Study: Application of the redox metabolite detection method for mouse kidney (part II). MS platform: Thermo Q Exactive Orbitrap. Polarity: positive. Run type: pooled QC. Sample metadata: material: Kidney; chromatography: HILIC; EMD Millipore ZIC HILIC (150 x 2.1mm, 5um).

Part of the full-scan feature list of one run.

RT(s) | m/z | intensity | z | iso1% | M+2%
475 | 488.358 | 4.9e4 | - | - | -
475 | 284.135 | 4.6e4 | - | - | -
477 | 810.132 | 1.5e5 | - | - | -
477 | 160.140 | 1.4e5 | - | - | -
477 | 332.170 | 1.3e5 | - | - | -
477 | 363.972 | 1.1e5 | - | - | -
477 | 367.022 | 8.9e4 | - | - | -
477 | 123.117 | 7.9e4 | - | - | -
477 | 162.337 | 7.9e4 | - | - | -
477 | 272.999 | 7.4e4 | - | - | -
477 | 117.139 | 7.2e4 | - | - | -
477 | 161.832 | 5.6e4 | - | - | -
477 | 576.411 | 5.3e4 | - | - | -
478 | 259.129 | 1.7e5 | - | - | -
478 | 284.982 | 1.1e5 | - | - | -
478 | 172.170 | 1.0e5 | - | - | -
478 | 596.217 | 8.2e4 | - | - | -
478 | 191.111 | 7.1e4 | - | - | -
478 | 127.075 | 7.1e4 | - | - | -
478 | 117.102 | 6.6e4 | - | - | -
478 | 211.169 | 6.3e4 | - | - | -
478 | 234.134 | 5.6e4 | - | - | -
478 | 273.253 | 4.8e4 | - | - | -
479 | 246.145 | 2.0e5 | - | - | -
479 | 289.139 | 2.0e5 | - | - | -
479 | 397.979 | 1.1e5 | - | - | -
479 | 323.012 | 1.0e5 | - | - | -
479 | 319.024 | 9.6e4 | - | - | -
479 | 85.028 | 8.0e4 | - | - | -
479 | 238.092 | 6.9e4 | - | - | -
479 | 186.185 | 6.0e4 | - | - | -
479 | 226.159 | 5.3e4 | - | - | -
481 | 144.102 | 3.2e5 | - | - | -
481 | 370.172 | 1.8e5 | - | - | -
481 | 702.948 | 1.6e5 | - | - | -
481 | 161.130 | 1.2e5 | - | - | -
481 | 334.140 | 1.0e5 | - | - | -
481 | 112.076 | 8.9e4 | - | - | -
481 | 303.119 | 7.4e4 | - | - | -
481 | 193.002 | 7.4e4 | - | - | -
481 | 120.011 | 6.8e4 | - | - | -
481 | 111.117 | 6.6e4 | - | - | -
481 | 107.070 | 5.7e4 | - | - | -
481 | 477.012 | 5.6e4 | - | - | -
481 | 121.065 | 5.3e4 | - | - | -
481 | 115.112 | 4.7e4 | - | - | -
482 | 637.004 | 2.9e5 | 1 | 28 | -
482 | 198.089 | 1.9e5 | - | - | -
482 | 407.111 | 1.8e5 | - | - | -
482 | 274.187 | 1.5e5 | - | - | -
482 | 314.207 | 1.3e5 | - | - | -
482 | 520.989 | 1.3e5 | - | - | -
482 | 314.171 | 1.2e5 | - | - | -
482 | 521.014 | 1.2e5 | - | - | -
482 | 382.001 | 9.4e4 | - | - | -
482 | 232.170 | 8.2e4 | - | - | -
482 | 364.063 | 7.2e4 | - | - | -
482 | 338.342 | 6.9e4 | - | - | -
482 | 415.952 | 6.5e4 | - | - | -
482 | 492.990 | 6.2e4 | - | - | -
482 | 289.150 | 5.7e4 | - | - | -
482 | 339.028 | 5.3e4 | - | - | -
482 | 154.086 | 5.1e4 | - | - | -
484 | 680.968 | 2.6e5 | 1 | 36 | -
484 | 365.143 | 2.5e5 | - | - | -
484 | 196.133 | 8.9e4 | - | - | -
484 | 229.958 | 8.8e4 | - | - | -
484 | 166.107 | 7.9e4 | - | - | -
484 | 177.149 | 7.8e4 | - | - | -
484 | 492.405 | 5.4e4 | - | - | -
485 | 343.161 | 3.1e5 | 1 | 17 | -
485 | 384.951 | 1.4e5 | - | - | -
485 | 263.000 | 1.1e5 | - | - | -
485 | 364.965 | 8.9e4 | - | - | -
485 | 203.103 | 7.8e4 | - | - | -
485 | 223.064 | 5.8e4 | - | - | -
485 | 225.196 | 5.5e4 | - | - | -
485 | 294.206 | 5.5e4 | - | - | -
485 | 153.127 | 5.0e4 | - | - | -
485 | 139.075 | 5.0e4 | - | - | -
485 | 196.982 | 4.4e4 | - | - | -
487 | 356.961 | 1.3e5 | - | - | -
487 | 344.090 | 6.5e4 | - | - | -
487 | 229.216 | 5.3e4 | - | - | -
487 | 250.086 | 5.2e4 | - | - | -
487 | 91.054 | 3.7e4 | - | - | -
488 | 203.139 | 2.1e5 | - | - | -
488 | 334.186 | 2.1e5 | - | - | -
488 | 269.039 | 2.1e5 | - | - | -
488 | 130.050 | 1.2e5 | - | - | -
488 | 213.064 | 1.2e5 | - | - | -
488 | 138.055 | 1.1e5 | - | - | -
488 | 314.146 | 8.7e4 | - | - | -
488 | 388.154 | 8.5e4 | - | - | -
488 | 131.082 | 8.0e4 | - | - | -
488 | 252.123 | 7.1e4 | - | - | -
488 | 156.102 | 7.0e4 | - | - | -
488 | 550.218 | 5.7e4 | - | - | -
488 | 284.124 | 5.0e4 | - | - | -
488 | 168.077 | 4.7e4 | - | - | -
488 | 256.175 | 3.7e4 | - | - | -
488 | 438.379 | 3.7e4 | - | - | -
488 | 223.096 | 3.6e4 | - | - | -
490 | 127.050 | 7.0e4 | - | - | -
490 | 238.099 | 5.2e4 | - | - | -
490 | 170.118 | 4.2e4 | - | - | -
490 | 350.138 | 3.7e4 | - | - | -
491 | 276.156 | 5.6e4 | - | - | -
491 | 177.055 | 4.3e4 | - | - | -
491 | 270.217 | 3.5e4 | - | - | -
493 | 245.113 | 7.5e4 | - | - | -
493 | 246.181 | 6.4e4 | - | - | -
493 | 330.337 | 3.6e4 | - | - | -
493 | 336.105 | 3.0e4 | - | - | -
493 | 221.074 | 3.0e4 | - | - | -
494 | 596.078 | 2.1e5 | 1 | 18 | -
494 | 227.114 | 1.8e5 | - | - | -
494 | 277.089 | 9.3e4 | - | - | -
494 | 203.015 | 8.1e4 | - | - | -
494 | 343.107 | 5.5e4 | - | - | -
494 | 168.123 | 5.0e4 | - | - | -
494 | 202.990 | 3.3e4 | - | - | -
494 | 270.119 | 3.2e4 | - | - | -
494 | 146.045 | 2.9e4 | - | - | -
496 | 205.058 | 8.5e4 | - | - | -
496 | 308.046 | 8.3e4 | - | - | -
496 | 275.124 | 7.9e4 | - | - | -
496 | 618.059 | 5.8e4 | - | - | -
496 | 249.096 | 4.4e4 | - | - | -
496 | 183.138 | 4.1e4 | - | - | -
496 | 117.960 | 3.5e4 | - | - | -
496 | 144.066 | 3.2e4 | - | - | -
496 | 396.120 | 3.2e4 | - | - | -
497 | 309.042 | 2.6e5 | - | - | -
497 | 374.138 | 1.3e5 | - | - | -
497 | 380.242 | 6.2e4 | - | - | -
497 | 205.076 | 5.4e4 | - | - | -
497 | 251.988 | 3.0e4 | - | - | -
499 | 236.014 | 3.0e5 | - | - | -
499 | 201.016 | 1.1e5 | - | - | -
499 | 332.118 | 6.0e4 | - | - | -
499 | 277.180 | 4.4e4 | - | - | -
499 | 612.183 | 3.5e4 | - | - | -
500 | 205.058 | 1.1e5 | - | - | -
500 | 205.060 | 8.1e4 | - | - | -
500 | 129.055 | 5.6e4 | - | - | -
500 | 156.029 | 4.7e4 | - | - | -
500 | 312.117 | 3.2e4 | - | - | -
502 | 387.147 | 1.5e5 | - | - | -
502 | 304.087 | 1.0e5 | - | - | -
502 | 165.076 | 5.2e4 | - | - | -
502 | 246.082 | 5.0e4 | - | - | -
502 | 228.144 | 5.0e4 | - | - | -
502 | 261.026 | 4.8e4 | - | - | -
502 | 245.048 | 3.9e4 | - | - | -
502 | 305.134 | 3.8e4 | - | - | -
502 | 222.998 | 3.6e4 | - | - | -
503 | 183.086 | 2.5e5 | - | - | -
503 | 89.107 | 1.2e5 | - | - | -
503 | 291.155 | 1.2e5 | - | - | -
503 | 290.135 | 1.1e5 | - | - | -
503 | 178.107 | 7.5e4 | - | - | -
503 | 87.044 | 5.6e4 | - | - | -
503 | 147.065 | 4.7e4 | - | - | -
503 | 243.145 | 4.6e4 | - | - | -
503 | 331.024 | 4.4e4 | - | - | -
503 | 173.165 | 4.3e4 | - | - | -
503 | 244.933 | 4.2e4 | - | - | -
503 | 192.087 | 3.7e4 | - | - | -
505 | 221.042 | 3.3e5 | - | - | -
505 | 406.132 | 1.9e5 | - | - | -
505 | 233.063 | 1.6e5 | - | - | -
505 | 227.050 | 7.0e4 | - | - | -
505 | 168.946 | 5.9e4 | - | - | -
505 | 252.054 | 5.6e4 | - | - | -
505 | 200.128 | 3.5e4 | - | - | -
505 | 174.113 | 3.4e4 | - | - | -
505 | 125.038 | 3.3e4 | - | - | -
505 | 247.227 | 3.0e4 | - | - | -
506 | 144.928 | 1.0e5 | - | - | -
506 | 322.107 | 8.8e4 | - | - | -
506 | 162.929 | 7.1e4 | - | - | -
506 | 378.151 | 6.6e4 | - | - | -
506 | 156.150 | 4.5e4 | - | - | -
506 | 186.185 | 4.1e4 | - | - | -
506 | 96.957 | 4.0e4 | - | - | -
506 | 218.102 | 3.8e4 | - | - | -
506 | 201.160 | 3.8e4 | - | - | -
506 | 313.176 | 3.4e4 | - | - | -
508 | 139.018 | 7.8e4 | - | - | -
508 | 234.918 | 6.2e4 | - | - | -
508 | 322.910 | 6.0e4 | - | - | -
508 | 389.240 | 5.6e4 | - | - | -
508 | 138.091 | 4.4e4 | - | - | -
508 | 134.081 | 3.8e4 | - | - | -
508 | 384.150 | 3.6e4 | - | - | -
508 | 759.222 | 3.1e4 | - | - | -
509 | 263.111 | 1.2e5 | - | - | -
509 | 186.160 | 1.1e5 | - | - | -
509 | 255.009 | 4.8e4 | - | - | -
